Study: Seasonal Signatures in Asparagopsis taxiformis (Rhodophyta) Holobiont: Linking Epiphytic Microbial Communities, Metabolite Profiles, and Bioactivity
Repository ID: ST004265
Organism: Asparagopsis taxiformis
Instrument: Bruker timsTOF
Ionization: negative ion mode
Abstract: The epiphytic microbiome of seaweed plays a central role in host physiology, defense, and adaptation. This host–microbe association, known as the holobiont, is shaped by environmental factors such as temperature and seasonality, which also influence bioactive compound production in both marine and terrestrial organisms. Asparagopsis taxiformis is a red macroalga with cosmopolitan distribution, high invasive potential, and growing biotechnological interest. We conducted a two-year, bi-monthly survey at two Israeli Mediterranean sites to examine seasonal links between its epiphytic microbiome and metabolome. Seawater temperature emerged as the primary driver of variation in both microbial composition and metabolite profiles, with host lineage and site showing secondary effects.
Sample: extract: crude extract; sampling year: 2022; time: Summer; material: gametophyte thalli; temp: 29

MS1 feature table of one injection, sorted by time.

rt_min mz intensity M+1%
0.45 253.0932 1.2e6 10
0.45 141.0170 4.5e5 5
0.45 313.1145 8.9e4 10
0.45 116.9725 7.0e4 -
0.45 219.0149 6.4e4 -
0.45 223.0203 6.2e4 -
0.45 160.8432 3.8e4 -
0.45 201.0043 3.2e4 -
0.45 177.8697 2.7e4 -
0.45 158.8452 2.2e4 -
0.45 162.8410 2.2e4 -
0.45 243.0990 2.0e4 -
0.45 146.0460 1.9e4 -
0.45 127.0021 1.8e4 -
0.45 274.8225 1.4e4 -
0.45 276.8204 1.4e4 -
0.45 128.0354 1.3e4 -
0.45 179.8679 1.2e4 -
0.45 175.8718 1.1e4 -
0.45 113.0230 8.0e3 -
0.45 252.7379 7.8e3 -
0.45 161.0456 7.3e3 -
0.45 168.0331 6.7e3 -
0.45 179.0561 6.5e3 -
0.45 119.0351 6.2e3 -
0.45 102.0562 6.1e3 -
0.45 149.0722 5.0e3 -
0.48 182.8250 8.3e5 -
0.48 180.8271 4.4e5 -
0.48 184.8229 4.2e5 -
0.48 333.0193 2.8e5 9
0.48 436.9252 2.0e5 10
0.48 138.8752 1.7e5 -
0.48 136.8776 1.3e5 -
0.48 289.0700 1.2e5 10
0.48 434.9272 1.1e5 11
0.48 162.9200 9.0e4 -
0.48 160.9220 8.9e4 -
0.48 392.9753 7.7e4 9
0.48 390.9777 5.8e4 -
0.48 154.9314 5.0e4 -
0.48 264.7367 4.8e4 -
0.48 262.7388 4.7e4 -
0.48 388.6395 4.5e4 -
0.48 218.7891 4.2e4 -
0.48 140.8725 3.9e4 -
0.48 152.0387 3.7e4 -
0.48 691.0252 3.7e4 -
0.48 174.9385 3.4e4 -
0.48 198.7989 3.3e4 -
0.48 156.9280 3.1e4 -
0.48 220.7868 3.1e4 -
0.48 386.6415 3.0e4 -
0.48 390.6376 2.9e4 -
0.48 538.8306 2.6e4 -
0.48 282.7354 2.5e4 -
0.48 344.6898 2.5e4 -
0.48 199.9928 2.3e4 -
0.48 298.9417 2.3e4 -
0.48 110.9757 2.3e4 -
0.48 238.7858 2.3e4 -
0.48 342.6921 2.2e4 -
0.48 201.9911 2.2e4 -
0.48 245.8083 2.2e4 -
0.48 266.7346 2.1e4 -
0.48 300.9391 2.0e4 -
0.48 492.5458 1.9e4 -
0.48 693.0237 1.9e4 -
0.48 490.5474 1.9e4 -
0.48 200.7969 1.8e4 -
0.48 204.8966 1.8e4 -
0.48 689.0273 1.8e4 -
0.48 418.7804 1.8e4 -
0.48 216.7914 1.8e4 -
0.48 420.7783 1.8e4 -
0.48 124.0074 1.7e4 -
0.48 446.5976 1.6e4 -
0.48 163.8964 1.6e4 -
0.48 196.8009 1.5e4 -
0.48 347.0289 1.5e4 -
0.48 494.8777 1.5e4 -
0.48 260.7411 1.5e4 -
0.48 518.8379 1.5e4 -
0.48 158.9491 1.4e4 -
0.48 165.8945 1.4e4 -
0.48 516.8398 1.4e4 -
0.48 228.8976 1.2e4 -
0.48 226.8995 1.1e4 -
0.48 647.0760 1.1e4 -
0.48 366.6450 1.0e4 -
0.48 222.7843 9.9e3 -
0.48 206.9107 9.8e3 -
0.48 194.8363 9.7e3 -
0.48 402.6483 9.4e3 -
0.48 154.8491 9.0e3 -
0.48 302.7054 8.9e3 -
0.48 322.6951 8.8e3 -
0.48 400.6514 8.7e3 -
0.48 772.9388 8.6e3 -
0.48 349.0254 8.0e3 -
0.48 204.9121 8.0e3 -
0.48 134.9250 8.0e3 -
0.48 132.9270 7.3e3 -
0.48 320.6978 7.2e3 -
0.48 620.7472 7.1e3 -
0.48 152.8515 7.0e3 -
0.48 253.9469 6.9e3 -
0.48 138.0229 6.0e3 -
0.48 158.9249 5.6e3 -
0.48 596.7852 5.6e3 -
0.48 277.0061 4.9e3 -
0.51 172.8430 2.1e6 1
0.51 170.8450 1.1e6 1
0.51 218.8311 7.0e5 1
0.51 216.8329 4.0e5 2
0.51 214.8350 2.0e5 -
0.51 124.9914 1.6e5 3
0.51 128.8932 1.3e5 -
0.51 264.8194 1.1e5 -
0.51 262.8212 1.1e5 -
0.51 266.8179 4.6e4 -
0.51 130.8904 3.4e4 -
0.51 242.8335 3.2e4 14
0.51 198.8839 2.7e4 14
0.51 344.7808 2.3e4 -
0.51 346.7782 2.2e4 -
0.51 103.0038 2.2e4 -
0.51 196.8863 1.9e4 15
0.51 202.8986 1.8e4 -
0.51 318.7412 1.8e4 -
0.51 224.8781 1.6e4 -
0.51 174.8814 1.6e4 -
0.51 320.7387 1.6e4 -
0.51 240.8357 1.5e4 -
0.51 346.7379 1.3e4 -
0.51 160.9639 1.3e4 -
0.51 126.9359 1.2e4 -
0.51 310.8083 1.0e4 -
0.51 348.7352 9.1e3 -
0.51 300.8320 9.0e3 -
0.51 302.7886 8.9e3 -
0.51 194.9260 8.8e3 -
0.51 210.0079 8.2e3 -
0.51 384.8451 8.2e3 39
0.51 146.9492 8.1e3 -
0.51 348.7767 8.0e3 -
0.51 598.7824 6.9e3 -
0.51 196.9231 6.9e3 -
0.51 499.0891 6.8e3 51
0.51 130.9540 6.7e3 -
0.51 518.9136 6.4e3 -
0.51 322.9884 6.3e3 -
0.51 106.9808 6.2e3 -
0.51 298.8347 6.2e3 -
0.51 316.7432 6.0e3 -
0.51 380.7481 5.8e3 -
0.51 304.7861 5.7e3 -
0.51 276.7481 5.3e3 -
0.51 326.8332 4.9e3 -
0.51 172.0618 4.8e3 -
0.54 286.7399 1.7e6 -
0.54 284.7419 8.7e5 -
0.54 288.7379 8.4e5 -
0.54 242.7902 2.2e5 -
0.54 240.7923 1.7e5 -
0.54 264.8367 1.1e5 -
0.54 266.8348 1.1e5 -
0.54 244.7874 5.5e4 -
0.54 332.7282 4.5e4 -
0.54 334.7261 4.3e4 -
0.54 417.0868 2.3e4 23
0.54 228.8331 2.1e4 -
0.54 356.9872 2.0e4 -
0.54 354.9896 1.9e4 -
0.54 311.0399 1.3e4 17
0.54 226.8348 1.1e4 -
0.54 230.8312 9.6e3 -
0.54 438.9899 8.0e3 -
0.54 297.1193 7.9e3 -
0.54 436.9916 6.6e3 -
0.54 458.8959 5.9e3 -
0.54 499.0001 5.6e3 -
0.54 177.9232 5.3e3 -
0.54 414.9459 5.1e3 -
0.57 244.9317 6.8e4 -
0.57 335.0841 5.6e4 24
0.57 176.9813 3.8e4 -
0.57 220.9308 3.1e4 17
0.57 178.9781 1.9e4 -
0.57 134.9856 1.6e4 -
0.57 364.9405 1.4e4 33
0.57 362.9426 1.2e4 26
0.57 198.8402 1.2e4 -
0.57 477.0961 9.9e3 44
0.57 236.9085 9.8e3 -
0.57 318.9934 9.5e3 -
0.57 238.9064 8.3e3 -
0.57 192.9589 6.8e3 -
0.57 136.9824 6.1e3 -
0.57 120.9098 5.7e3 -
0.57 173.0307 5.7e3 -
0.57 180.9181 4.9e3 -
0.60 201.0257 5.1e5 17
0.60 343.0376 6.2e4 36
0.60 312.8233 3.2e4 -
0.60 159.0151 3.0e4 18
0.60 187.0101 2.4e4 16
0.60 359.0152 2.1e4 23
0.60 322.9302 6.8e3 -
0.60 299.0990 5.1e3 -
0.63 217.0034 1.2e5 7
0.63 157.0358 2.5e4 17
0.63 301.0271 2.2e4 -
0.63 174.9926 1.9e4 -
0.63 143.0203 1.1e4 17
0.63 317.0046 8.6e3 -
0.63 329.0218 8.1e3 -
0.63 302.0284 7.7e3 -
0.63 202.9875 7.2e3 -
0.63 303.0251 6.5e3 -
0.66 200.8381 2.0e4 -
0.66 228.8135 1.6e4 -
0.66 202.8362 1.0e4 -
0.66 178.8445 7.5e3 -
0.69 380.7145 2.3e5 -
0.69 230.8116 1.6e4 -
0.69 180.8423 5.6e3 -
0.69 344.6752 5.4e3 -
0.72 215.8491 8.4e3 -
0.72 372.8234 7.2e3 -
0.72 217.8470 4.8e3 -
0.76 126.9051 7.3e5 -
0.76 168.9466 7.3e5 5
0.76 172.9409 7.9e4 5
0.76 263.8354 1.4e4 -
0.76 392.6612 1.2e4 -
0.76 390.6635 9.1e3 -
0.76 140.9518 8.0e3 -
0.76 142.9487 5.1e3 -
0.79 261.8378 1.6e4 -
0.79 111.9303 9.7e3 -
0.82 212.8961 4.6e4 5
0.82 109.9333 1.6e4 -
0.85 214.8939 6.2e4 4
0.85 309.8238 3.3e4 -
0.88 438.6498 9.0e4 -
0.90 440.6452 3.4e4 5
0.90 256.8451 2.1e4 6
0.92 258.8432 4.1e4 5
1.06 337.7404 9.4e3 -
1.18 448.6495 4.8e3 -
1.20 276.7996 9.4e4 -
1.31 188.9057 1.1e4 -
1.45 158.9178 5.1e4 -
1.47 162.9119 1.7e4 -
1.47 122.9411 5.3e3 -
1.56 160.9148 4.9e4 5
1.65 226.8305 2.4e4 -
2.43 252.7517 1.0e4 -
2.43 160.8431 9.1e3 -
2.43 326.7254 7.2e3 -
2.45 146.9492 2.0e4 -
2.45 250.7538 1.0e4 -
2.47 172.8431 7.9e3 -
2.48 328.7234 8.9e3 -
2.60 148.9462 6.3e3 -
2.60 158.8450 4.7e3 -
3.62 196.8731 2.3e4 -
3.63 198.8702 6.3e3 -
3.67 194.8759 4.7e4 -
3.69 138.9361 5.3e3 -
3.70 192.8790 3.6e4 4
3.99 372.8232 1.4e4 -
4.11 236.8284 1.2e4 -
4.15 116.8933 8.0e3 -
4.17 238.8260 2.2e4 -
4.17 240.8234 1.4e4 -
4.17 114.8956 6.6e3 -
4.55 282.7758 2.8e4 -
4.55 284.7734 2.4e4 -
4.55 280.7779 1.0e4 -
4.55 286.7708 8.6e3 -
4.64 304.9320 1.5e4 14
4.69 179.0351 7.2e3 -
4.79 286.8118 5.1e3 -
4.98 430.8283 7.8e4 10
5.05 181.1347 1.9e5 11
5.05 402.8335 2.0e4 9
5.10 284.8147 6.0e3 -
5.12 324.7278 1.2e4 -
5.14 328.7235 4.3e4 4
5.14 504.6620 5.0e3 -
5.14 506.6602 4.8e3 -
5.16 160.8432 4.1e4 -
5.18 326.7257 3.5e4 4
5.18 158.8452 2.0e4 -
5.18 162.8412 2.0e4 -
5.20 412.7260 4.2e4 6
5.20 416.7218 2.2e4 -
5.20 410.7279 1.2e4 -
5.20 346.7386 5.1e3 -
5.20 348.7366 5.0e3 -
5.26 458.6297 5.3e3 -
5.28 404.6947 1.8e4 -
5.28 504.5767 1.5e4 -
5.28 402.6972 1.3e4 -
5.28 406.6927 1.2e4 -
5.30 458.6737 5.0e4 7
5.30 456.6757 3.2e4 6
5.30 239.0780 2.2e4 -
5.30 502.5789 1.4e4 -
5.30 250.7538 1.4e4 -
5.30 252.7519 1.3e4 -
5.30 238.7539 9.8e3 -
5.30 406.6340 9.7e3 -
5.30 454.6780 8.7e3 -
5.30 240.7521 8.4e3 -
5.30 462.6699 7.5e3 -
5.30 127.0038 7.1e3 -
5.30 408.6316 7.1e3 -
5.30 506.5746 6.7e3 -
5.30 500.5804 6.3e3 -
5.30 248.7560 5.5e3 -
5.30 404.6359 4.9e3 -
5.36 448.6445 3.7e5 6
5.36 446.6468 2.2e5 5
5.36 452.6402 1.1e5 6
5.36 444.6488 5.4e4 -
5.36 368.7183 2.8e4 -
5.36 366.7205 2.3e4 -
5.36 370.7162 1.3e4 -
5.36 364.7225 6.9e3 -
5.36 288.8101 5.7e3 -
5.41 418.2002 6.1e4 25
5.41 440.1821 5.3e3 -
5.46 157.1235 7.3e3 -
5.46 504.6618 5.5e3 -
5.48 293.1765 1.0e5 19
5.48 236.1060 3.4e4 15
5.48 221.1550 1.9e4 16
5.48 209.0856 8.8e3 -
5.48 315.1585 5.6e3 -
5.54 494.5925 8.4e3 -
5.54 492.5947 7.4e3 -
5.54 309.1714 5.7e3 -
5.56 277.1815 1.5e4 19
5.65 374.6709 6.0e3 -
5.65 223.1013 5.7e3 -
5.66 288.8822 8.4e3 -
5.66 286.8852 6.6e3 -
5.77 540.5811 2.1e4 -
5.77 538.5829 1.7e4 -
5.77 542.5789 1.4e4 -
5.77 370.6752 6.7e3 -
5.77 526.6944 5.4e3 -
5.81 372.6732 9.3e3 -
5.81 383.8396 5.0e3 -
5.86 228.9322 8.1e3 -
5.98 235.1012 5.3e3 -
6.04 322.7706 1.8e4 -
6.04 324.7680 1.6e4 -
6.04 320.7729 6.7e3 -
6.04 326.7660 5.6e3 -
6.04 714.6286 5.0e3 -
6.07 530.5912 4.1e4 -
6.07 528.5934 2.9e4 -
6.07 532.5890 2.4e4 -
6.07 528.5530 1.7e4 -
6.07 526.5549 1.7e4 -
6.07 516.6573 1.3e4 -
6.07 530.5508 1.1e4 -
6.07 514.6594 9.9e3 -
6.07 524.5570 8.9e3 -
6.07 518.6553 8.4e3 -
6.07 526.5954 8.1e3 -
6.07 534.5858 7.5e3 -
6.10 574.5409 6.0e5 5
6.10 572.5432 3.4e5 6
6.10 578.5367 1.8e5 6
6.10 368.7180 1.5e5 5
6.10 366.7201 1.3e5 6
6.10 570.5454 7.7e4 6
6.10 286.7400 4.6e4 -
6.10 364.7223 3.9e4 -
6.10 414.7063 3.8e4 -
6.10 286.7942 3.5e4 -
6.10 416.7039 2.6e4 -
6.10 284.7419 2.5e4 -
6.10 288.7916 2.5e4 -
6.10 288.7380 2.2e4 -
6.10 412.7085 1.6e4 -
6.10 284.7961 1.5e4 -
6.10 372.7131 1.4e4 -
6.10 448.6440 6.8e3 -
6.10 447.6365 6.6e3 -
6.10 450.6420 6.4e3 -
6.10 332.7415 5.6e3 -
6.10 449.6345 5.4e3 -
6.10 290.7894 5.1e3 -
6.10 446.6457 4.9e3 -
